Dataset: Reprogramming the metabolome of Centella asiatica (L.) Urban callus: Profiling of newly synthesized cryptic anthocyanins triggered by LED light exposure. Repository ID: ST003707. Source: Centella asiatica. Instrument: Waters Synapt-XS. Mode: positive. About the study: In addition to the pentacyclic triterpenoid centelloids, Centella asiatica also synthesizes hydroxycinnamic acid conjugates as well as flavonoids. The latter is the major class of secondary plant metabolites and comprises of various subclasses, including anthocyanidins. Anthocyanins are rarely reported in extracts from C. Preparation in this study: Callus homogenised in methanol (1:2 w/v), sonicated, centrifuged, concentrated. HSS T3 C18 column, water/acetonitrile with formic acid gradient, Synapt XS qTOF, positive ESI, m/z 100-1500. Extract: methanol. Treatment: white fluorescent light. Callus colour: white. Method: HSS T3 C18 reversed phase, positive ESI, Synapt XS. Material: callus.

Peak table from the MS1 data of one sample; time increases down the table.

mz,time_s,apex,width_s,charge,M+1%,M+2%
579.345,626,3.5e2,3,-,-,-
501.210,626,2.6e2,3,-,-,-
215.181,626,7.2e2,3,-,-,-
419.200,626,6.7e2,1,1,33,-
224.146,626,4.4e2,12,-,-,-
442.276,627,4.0e2,3,-,-,-
354.313,627,2.8e2,3,-,-,-
280.118,627,2.5e2,2,-,-,-
653.203,628,3.0e2,2,-,-,-
437.142,628,3.0e2,3,-,-,-
327.241,629,2.4e2,3,-,-,-
194.134,629,2.3e2,7,-,-,-
615.309,629,6.5e2,2,-,-,-
345.252,629,3.6e2,1,-,-,-
187.141,629,3.6e2,15,-,-,-
616.310,629,2.6e2,3,1,50,-
611.354,629,2.4e2,2,-,-,-
734.249,629,2.4e2,2,-,-,-
523.142,630,3.1e2,1,-,-,-
280.116,630,2.4e2,3,-,-,-
611.323,630,2.5e2,2,-,-,-
336.029,630,5.3e2,2,-,-,-
200.006,630,2.8e2,11,-,-,-
545.205,631,7.4e2,2,-,-,-
496.168,631,2.5e2,2,-,-,-
527.196,631,2.5e2,3,-,-,-
838.411,631,2.8e2,2,1,54,33
654.210,631,2.7e2,1,-,-,-
546.201,631,2.4e2,2,-,-,-
653.193,631,7.7e2,1,-,-,-
837.384,631,5.2e2,3,-,-,-
336.025,631,3.9e2,1,-,-,-
354.311,631,3.4e2,5,1,29,-
186.071,631,2.9e2,2,-,-,-
236.112,631,2.4e2,2,-,-,-
437.146,631,5.8e2,3,1,20,-
837.414,631,5.0e2,3,1,41,-
1283.420,631,3.1e2,3,1,67,22
613.202,631,2.8e2,3,1,37,-
1283.386,631,2.6e2,2,1,65,23
455.148,631,2.5e2,2,1,41,-
1261.433,632,2.9e2,1,-,-,-
455.159,632,2.7e2,2,-,-,-
389.191,632,2.7e2,4,-,-,-
580.349,632,3.0e2,2,-,-,-
601.336,632,7.1e2,2,1,35,-
838.399,632,2.4e2,1,-,-,-
579.347,633,7.4e2,3,-,-,-
601.328,633,5.6e2,3,-,-,-
354.317,633,2.5e2,1,-,-,-
539.347,634,2.7e2,3,-,-,-
354.306,635,3.1e2,3,-,-,-
495.171,635,6.6e2,2,1,33,-
495.163,635,6.8e2,2,-,-,-
597.288,636,2.6e2,3,1,33,-
174.143,636,2.4e2,1,-,-,-
895.421,636,4.9e2,1,-,-,-
194.133,637,2.7e2,10,-,-,-
896.442,637,2.5e2,3,-,-,-
895.399,637,7.3e2,3,-,-,-
631.253,637,3.5e2,3,-,-,-
199.193,637,2.4e2,6,-,-,-
625.332,637,3.5e2,3,-,-,-
896.404,638,3.9e2,2,-,-,-
631.241,638,4.2e2,3,-,-,-
293.161,639,3.6e2,2,-,-,-
174.142,639,2.4e2,7,-,-,-
293.156,639,3.0e2,2,-,-,-
837.396,639,4.9e2,5,1,54,-
200.003,639,2.7e2,8,-,-,-
615.299,639,2.8e2,4,-,-,-
645.299,639,2.6e2,7,-,-,-
229.158,639,2.4e2,7,-,-,-
599.296,640,2.5e2,2,-,-,-
838.384,640,2.4e2,3,-,-,-
599.306,641,2.5e2,2,-,-,-
601.329,641,4.1e2,2,-,-,-
280.119,641,3.2e2,18,-,-,-
539.357,641,2.8e2,4,1,41,-
419.130,642,8.0e2,3,-,-,-
599.314,642,2.5e2,3,-,-,-
616.213,642,2.8e2,3,-,-,-
611.335,642,5.8e2,1,-,-,-
597.280,642,3.8e2,3,1,48,-
567.266,642,3.1e2,4,-,-,-
837.410,642,3.0e2,2,-,-,-
387.175,642,2.5e2,5,-,-,-
585.279,642,5.4e2,2,1,33,14
615.298,643,6.8e2,3,1,36,-
616.289,643,2.8e2,3,-,-,-
200.008,643,2.3e2,4,-,-,-
401.192,643,7.2e2,3,-,-,-
611.352,643,5.9e2,3,-,-,-
611.343,643,6.6e2,2,1,42,-
667.432,644,4.2e2,3,-,-,-
689.417,644,2.5e2,2,1,43,-
899.369,644,3.0e2,2,1,50,28
354.309,645,3.9e2,5,-,-,-
599.309,645,2.4e2,2,-,-,-
601.332,645,6.6e2,3,1,33,18
579.343,645,3.6e2,3,-,-,-
561.335,645,3.6e2,2,1,46,-
899.362,645,3.0e2,1,-,-,-
345.254,645,3.7e2,3,-,-,-
327.243,645,3.6e2,2,1,25,-
616.225,645,2.5e2,2,-,-,-
895.407,645,2.3e2,5,1,42,-
575.317,646,7.0e2,2,1,34,-
405.114,646,6.0e2,3,-,-,-
616.325,646,3.7e2,2,-,-,-
668.425,646,3.4e2,4,-,-,-
593.318,646,3.0e2,2,-,-,-
187.141,646,3.0e2,25,-,-,-
593.338,646,2.8e2,3,-,-,-
616.205,646,2.4e2,2,-,-,-
200.004,646,3.3e2,14,-,-,-
616.306,646,3.6e2,1,-,-,-
689.405,647,2.9e2,5,-,-,-
354.313,647,3.7e2,3,-,-,-
358.202,648,2.6e2,3,-,-,-
481.148,648,4.8e2,3,-,-,-
444.294,648,5.1e2,3,1,37,-
466.274,648,3.3e2,3,-,-,-
865.399,649,5.3e2,2,-,-,-
540.150,650,2.8e2,1,-,-,-
280.119,651,2.6e2,7,-,-,-
419.205,651,7.6e2,4,1,23,-
835.383,651,5.3e2,3,1,60,-
249.132,651,4.7e2,4,-,-,-
835.409,651,3.9e2,2,-,-,-
615.294,651,2.7e2,5,-,-,-
1061.501,653,3.7e2,6,1,76,37
354.307,654,3.2e2,2,-,-,-
224.150,654,2.3e2,3,-,-,-
174.142,657,3.0e2,5,-,-,-
579.344,657,3.9e2,2,-,-,-
561.336,657,5.1e2,2,1,34,-
667.418,657,4.9e2,4,1,32,-
596.373,657,4.4e2,3,-,-,-
354.314,657,3.9e2,10,-,-,-
579.356,657,3.2e2,2,-,-,-
482.282,657,2.9e2,2,1,35,-
601.332,657,7.7e2,3,1,40,15
482.272,657,5.0e2,2,-,-,-
596.383,657,3.8e2,2,1,39,-
460.291,657,3.5e2,2,-,-,-
229.157,658,2.7e2,4,-,-,-
460.285,658,3.4e2,2,-,-,-
280.119,658,3.0e2,9,-,-,-
527.326,660,4.3e2,5,-,-,-
1061.476,660,4.0e2,3,1,45,-
1061.515,660,2.4e2,3,1,90,-
545.333,661,2.7e2,3,-,-,-
342.135,661,5.6e2,3,-,-,-
264.252,662,8.7e2,3,-,-,-
187.142,663,3.0e2,6,-,-,-
637.253,663,2.4e2,1,-,-,-
339.149,663,4.1e2,3,-,-,-
224.148,665,3.1e2,6,-,-,-
599.312,665,4.0e2,3,1,27,-
194.132,665,2.9e2,2,-,-,-
585.339,665,2.6e2,5,-,-,-
468.293,666,4.3e2,2,-,-,-
446.309,666,5.6e2,2,-,-,-
545.337,666,5.3e2,4,-,-,-
224.147,666,3.6e2,4,-,-,-
585.323,668,2.3e2,2,1,55,-
229.159,668,2.6e2,8,-,-,-
893.401,668,2.4e2,1,-,-,-
893.385,669,2.9e2,2,-,-,-
807.402,670,2.5e2,2,1,34,-
847.387,670,2.5e2,2,1,57,-
224.144,670,3.2e2,2,-,-,-
359.265,670,2.4e2,7,-,-,-
280.119,671,2.6e2,2,-,-,-
171.163,671,4.7e2,14,-,-,-
615.308,672,3.8e2,2,-,-,-
280.114,672,2.4e2,4,-,-,-
1007.572,672,2.5e2,3,-,-,-
200.004,673,3.1e2,20,-,-,-
545.338,673,5.7e2,4,1,46,-
585.332,674,4.2e2,3,1,32,-
1007.555,674,2.6e2,6,-,-,-
527.327,674,2.4e2,3,-,-,-
199.195,674,2.5e2,8,-,-,-
1006.543,675,4.7e2,5,1,49,-
492.788,675,3.2e2,4,-,-,-
984.561,675,2.7e2,4,1,77,-
492.780,675,2.4e2,5,-,-,-
984.576,675,2.4e2,1,-,-,-
187.142,677,3.5e2,17,-,-,-
174.144,677,2.5e2,4,-,-,-
354.312,678,4.1e2,15,-,-,-
199.199,679,2.4e2,1,-,-,-
171.163,679,3.9e2,12,-,-,-
821.490,679,3.6e2,4,-,-,-
843.467,679,7.0e2,3,1,48,-
354.310,680,4.9e2,3,-,-,-
843.484,681,3.3e2,2,-,-,-
601.317,681,2.6e2,2,-,-,-
